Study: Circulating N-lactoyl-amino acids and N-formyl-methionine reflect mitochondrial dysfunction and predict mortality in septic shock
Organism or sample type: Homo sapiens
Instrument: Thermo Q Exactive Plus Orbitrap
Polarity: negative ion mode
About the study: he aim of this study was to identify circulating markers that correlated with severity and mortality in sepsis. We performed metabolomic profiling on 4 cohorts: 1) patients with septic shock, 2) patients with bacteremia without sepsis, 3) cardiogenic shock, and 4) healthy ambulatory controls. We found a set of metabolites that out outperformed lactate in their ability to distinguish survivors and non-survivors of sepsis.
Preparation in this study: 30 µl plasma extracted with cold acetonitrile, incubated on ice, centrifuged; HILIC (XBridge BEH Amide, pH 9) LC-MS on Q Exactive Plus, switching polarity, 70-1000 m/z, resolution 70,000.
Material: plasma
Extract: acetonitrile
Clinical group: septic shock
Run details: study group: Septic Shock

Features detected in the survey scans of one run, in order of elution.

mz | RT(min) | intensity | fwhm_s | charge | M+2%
476.989 | 7.48 | 3.7e4 | 60 | - | -
216.919 | 7.48 | 3.3e4 | 65 | - | -
91.030 | 7.50 | 2.1e5 | 33 | - | -
142.996 | 7.50 | 6.3e4 | 79 | - | -
144.976 | 7.50 | 4.5e4 | 252 | - | -
310.979 | 7.50 | 3.6e4 | 60 | - | -
386.943 | 7.50 | 2.5e4 | 48 | - | -
368.976 | 7.53 | 3.0e4 | 50 | - | -
240.947 | 7.53 | 2.9e4 | 56 | - | -
181.010 | 7.55 | 4.8e5 | 290 | 1 | -
220.945 | 7.55 | 9.1e4 | 61 | - | -
200.945 | 7.55 | 3.8e4 | 59 | - | -
201.136 | 7.59 | 1.7e5 | 12 | 1 | -
182.989 | 7.59 | 4.4e4 | 64 | - | -
304.939 | 7.59 | 3.4e4 | 48 | - | -
424.899 | 7.59 | 2.4e4 | 42 | - | -
136.962 | 7.61 | 3.3e4 | 60 | - | -
190.932 | 7.63 | 4.8e4 | 5 | - | -
158.970 | 7.63 | 2.7e4 | 175 | - | -
191.038 | 7.63 | 2.3e4 | 9 | - | -
396.854 | 7.63 | 2.3e4 | 31 | - | -
364.961 | 7.72 | 1.4e5 | 49 | - | -
263.013 | 7.72 | 1.1e5 | 60 | - | -
238.911 | 7.72 | 4.0e4 | 46 | - | -
120.057 | 7.72 | 3.7e4 | 312 | - | -
288.950 | 7.72 | 2.4e4 | 49 | - | -
336.888 | 7.74 | 7.0e4 | 45 | - | -
98.974 | 7.76 | 2.9e4 | 252 | - | -
282.958 | 7.78 | 3.0e5 | 51 | - | -
200.955 | 7.78 | 8.5e4 | 57 | - | -
190.991 | 7.78 | 2.4e4 | 40 | - | -
433.014 | 7.78 | 2.3e4 | 8 | - | -
85.005 | 7.80 | 2.5e5 | 137 | - | -
328.984 | 7.80 | 8.2e4 | 61 | - | -
114.980 | 7.80 | 5.4e4 | 295 | - | -
342.979 | 7.80 | 3.3e4 | 40 | - | -
298.932 | 7.83 | 2.1e5 | 46 | - | -
320.914 | 7.83 | 6.2e4 | 46 | - | -
196.983 | 7.83 | 4.6e4 | 59 | - | -
396.909 | 7.83 | 2.7e4 | 45 | - | -
